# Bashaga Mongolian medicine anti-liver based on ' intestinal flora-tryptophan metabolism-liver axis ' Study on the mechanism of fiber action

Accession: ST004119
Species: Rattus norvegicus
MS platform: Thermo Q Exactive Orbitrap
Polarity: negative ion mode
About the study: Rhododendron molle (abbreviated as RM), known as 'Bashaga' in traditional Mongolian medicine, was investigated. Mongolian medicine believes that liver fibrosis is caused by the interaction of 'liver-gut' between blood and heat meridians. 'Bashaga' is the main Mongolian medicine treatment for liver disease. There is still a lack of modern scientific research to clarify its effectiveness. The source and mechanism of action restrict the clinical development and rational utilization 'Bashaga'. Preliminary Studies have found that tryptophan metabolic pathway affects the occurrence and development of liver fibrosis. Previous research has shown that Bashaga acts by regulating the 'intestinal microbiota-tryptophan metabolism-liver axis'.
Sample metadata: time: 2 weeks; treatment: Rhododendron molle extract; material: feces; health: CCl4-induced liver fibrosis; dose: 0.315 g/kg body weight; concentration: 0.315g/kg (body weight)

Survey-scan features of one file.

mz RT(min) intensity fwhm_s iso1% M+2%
460.3151 6.71 1.1e5 32 - -
667.2524 6.71 1.0e5 13 - -
241.2164 6.71 1.0e5 19 - -
181.0707 6.71 9.1e4 71 - -
191.1068 6.71 8.9e4 52 - -
178.9148 6.71 8.9e4 30 - -
367.2483 6.71 7.9e4 13 - -
610.2958 6.71 7.6e4 13 - -
341.2692 6.71 7.4e4 9 - -
688.2386 6.71 7.2e4 15 - -
532.1758 6.71 7.2e4 15 - -
861.5863 6.71 6.3e4 11 - -
209.0659 6.71 5.8e4 24 - -
307.1913 6.71 5.7e4 19 - -
877.5297 6.71 5.6e4 13 - -
536.3665 6.71 5.3e4 28 - -
159.8856 6.71 5.0e4 15 - -
469.2952 6.75 5.6e5 11 29 -
301.2380 6.75 5.1e5 9 21 -
383.3275 6.75 3.9e5 6 - -
479.3374 6.75 3.7e5 11 - -
542.3093 6.75 2.5e5 9 - -
180.9179 6.75 2.2e5 50 - -
557.2565 6.75 2.1e5 13 46 -
605.2630 6.75 1.6e5 13 - -
171.0189 6.75 1.4e5 86 - -
478.3613 6.75 1.3e5 13 - -
425.2458 6.75 1.2e5 13 - -
377.2694 6.75 1.2e5 13 - -
458.3000 6.75 1.1e5 30 - -
486.3168 6.75 1.1e5 17 - -
582.1955 6.75 1.1e5 13 - -
937.6512 6.75 8.2e4 11 - -
938.6543 6.75 8.0e4 9 - -
572.3188 6.75 7.2e4 11 - -
601.2417 6.75 7.1e4 6 - -
419.2791 6.75 6.0e4 26 - -
438.2877 6.75 6.0e4 15 - -
474.2469 6.75 5.5e4 13 - -
455.2470 6.78 5.3e5 11 22 -
266.1031 6.78 3.9e5 9 - -
538.3132 6.78 3.9e5 15 20 -
539.2992 6.78 3.2e5 11 36 -
501.2885 6.78 2.5e5 15 26 -
425.2906 6.78 2.5e5 26 30 -
533.2574 6.78 2.1e5 13 48 -
467.2467 6.78 1.7e5 13 - -
556.2884 6.78 1.6e5 13 - -
508.3352 6.78 1.3e5 9 - -
609.3086 6.78 1.1e5 13 - -
523.3273 6.78 1.0e5 11 - -
144.9420 6.78 8.3e4 22 - -
634.1492 6.78 8.3e4 24 - -
602.2531 6.78 8.1e4 9 - -
643.4690 6.78 7.3e4 15 - -
632.1523 6.78 7.3e4 24 - -
541.3739 6.78 5.8e4 26 - -
207.9304 6.78 5.1e4 48 - -
567.3892 6.78 4.8e4 35 - -
620.2502 6.82 3.2e5 17 36 -
584.2123 6.82 2.4e5 11 - -
622.1861 6.82 2.2e5 11 44 -
387.2538 6.82 2.1e5 9 - -
529.3173 6.82 8.9e4 35 - -
445.3318 6.82 5.8e4 15 - -
529.2830 6.82 5.7e4 17 - -
401.0869 6.82 5.0e4 24 - -
237.0611 6.82 4.7e4 28 - -
455.2800 6.86 3.5e5 11 36 -
620.1902 6.86 2.5e5 9 - -
255.8217 6.86 2.0e5 17 - -
481.3531 6.86 1.7e5 13 - -
586.2090 6.86 1.5e5 7 - -
176.8359 6.86 1.2e5 17 - -
221.8418 6.86 7.9e4 39 - -
423.3111 6.86 7.6e4 15 - -
441.3005 6.89 4.3e5 11 35 -
476.2777 6.89 3.6e5 9 - -
222.8292 6.89 3.5e5 22 - -
556.3489 6.89 3.0e5 26 34 -
537.3246 6.89 2.9e5 20 18 -
201.8011 6.89 2.7e5 46 - -
257.8188 6.89 1.8e5 20 - -
621.4000 6.89 1.5e5 9 - -
193.8147 6.89 1.3e5 46 - -
149.9933 6.89 1.2e5 50 - -
427.2845 6.89 9.4e4 22 - -
466.2916 6.89 8.0e4 9 - -
249.8484 6.89 7.6e4 15 - -
153.8674 6.89 7.4e4 35 - -
123.9006 6.89 7.4e4 13 - -
299.2587 6.89 6.9e4 13 - -
207.8359 6.89 6.7e4 17 - -
125.8718 6.89 6.6e4 15 - -
363.2540 6.89 5.8e4 15 - -
297.8268 6.89 5.7e4 15 - -
308.8637 6.89 5.3e4 15 - -
480.3771 6.89 4.5e4 15 - -
329.2330 6.89 4.4e4 13 - -
491.3738 6.89 4.2e4 11 - -
148.9175 6.89 4.0e4 11 - -
180.8300 6.89 3.7e4 17 - -
421.2953 6.89 3.7e4 17 - -
158.9774 6.89 3.7e4 13 - -
213.9158 6.93 5.5e5 20 - -
224.9081 6.93 4.4e5 48 - -
149.9119 6.93 4.1e5 20 - -
239.9031 6.93 3.4e5 45 - -
467.3370 6.93 2.9e5 9 - -
207.9178 6.93 2.7e5 48 - -
490.3522 6.93 2.4e5 9 - -
163.9277 6.93 1.9e5 50 - -
193.9098 6.93 1.9e5 20 - -
587.3225 6.93 1.7e5 11 - -
197.8888 6.93 1.6e5 58 - -
336.8585 6.93 1.4e5 17 - -
307.8557 6.93 1.3e5 20 - -
243.1960 6.93 1.2e5 9 - -
498.2968 6.93 1.1e5 43 - -
324.8458 6.93 9.6e4 22 - -
180.8986 6.93 8.4e4 15 - -
325.2380 6.93 8.0e4 17 - -
257.2118 6.93 7.0e4 11 - -
443.2798 6.93 6.8e4 19 - -
320.8858 6.93 6.4e4 20 - -
472.2744 6.93 6.1e4 9 - -
199.8859 6.93 6.0e4 52 - -
359.2251 6.93 5.6e4 17 - -
314.8170 6.93 4.6e4 11 - -
258.9156 6.93 4.5e4 39 - -
493.2985 6.93 4.5e4 39 - -
182.9183 6.93 3.8e4 11 - -
473.3629 6.96 4.0e5 9 - -
103.9188 6.96 3.8e5 48 - -
517.3162 6.96 3.2e5 11 27 -
209.9482 6.96 3.0e5 15 - -
249.1491 6.96 2.5e5 7 - -
240.9015 6.96 2.3e5 22 - -
323.2225 6.96 1.7e5 9 - -
225.9259 6.96 1.7e5 17 - -
237.2219 6.96 1.5e5 7 - -
345.2101 6.96 1.5e5 11 - -
534.3066 6.96 1.1e5 9 43 -
213.8824 6.96 1.1e5 22 - -
226.8233 6.96 9.6e4 22 - -
517.2983 6.96 9.0e4 9 - -
218.8755 6.96 8.4e4 20 - -
723.3794 6.96 8.0e4 17 - -
431.3166 6.96 7.9e4 15 - -
146.9222 6.96 7.7e4 54 - -
269.2120 6.96 7.5e4 13 - -
235.9255 6.96 7.2e4 20 - -
525.3793 6.96 6.5e4 15 - -
437.3629 6.96 6.2e4 24 - -
123.8932 6.96 5.8e4 13 - -
537.3787 6.96 5.7e4 15 - -
211.9459 6.96 5.1e4 13 - -
476.3088 6.96 5.0e4 15 - -
249.8916 6.96 5.0e4 11 - -
192.9279 6.96 4.5e4 15 - -
565.3737 6.96 4.3e4 24 - -
184.9013 6.96 4.1e4 11 - -
447.2747 6.96 4.1e4 41 - -
275.9057 6.96 3.8e4 11 - -
606.1911 7.00 2.0e5 9 - -
604.1940 7.00 1.7e5 9 - -
549.3438 7.00 1.4e5 13 - -
219.8447 7.00 1.2e5 20 - -
136.8904 7.00 1.2e5 28 - -
144.9222 7.00 1.2e5 22 - -
502.3253 7.00 1.2e5 13 - -
489.3587 7.00 1.1e5 11 - -
104.9266 7.00 1.0e5 50 - -
259.8159 7.00 6.9e4 17 - -
493.2628 7.00 6.6e4 11 - -
136.9086 7.00 6.6e4 24 - -
118.9255 7.00 5.7e4 13 - -
521.2576 7.00 5.5e4 45 - -
155.8644 7.00 5.2e4 28 - -
135.8935 7.00 5.0e4 13 - -
127.8689 7.00 4.9e4 13 - -
212.9870 7.00 4.8e4 13 - -
226.9085 7.00 4.4e4 33 - -
245.9029 7.00 3.9e4 17 - -
119.9456 7.00 3.8e4 35 - -
224.8262 7.04 2.9e5 48 - -
565.3350 7.04 1.6e5 11 - -
411.3476 7.04 1.3e5 20 - -
333.2069 7.04 1.3e5 9 - -
393.2645 7.04 1.2e5 9 - -
244.8964 7.04 5.8e4 20 - -
161.9124 7.04 4.5e4 15 - -
588.3299 7.07 3.9e5 7 - -
347.2225 7.07 3.2e5 9 - -
309.2068 7.07 2.3e5 9 - -
429.3007 7.07 1.8e5 11 - -
496.3360 7.07 9.7e4 20 - -
114.9327 7.07 9.6e4 37 - -
455.3162 7.11 4.4e5 6 - -
503.3375 7.11 2.9e5 19 - -
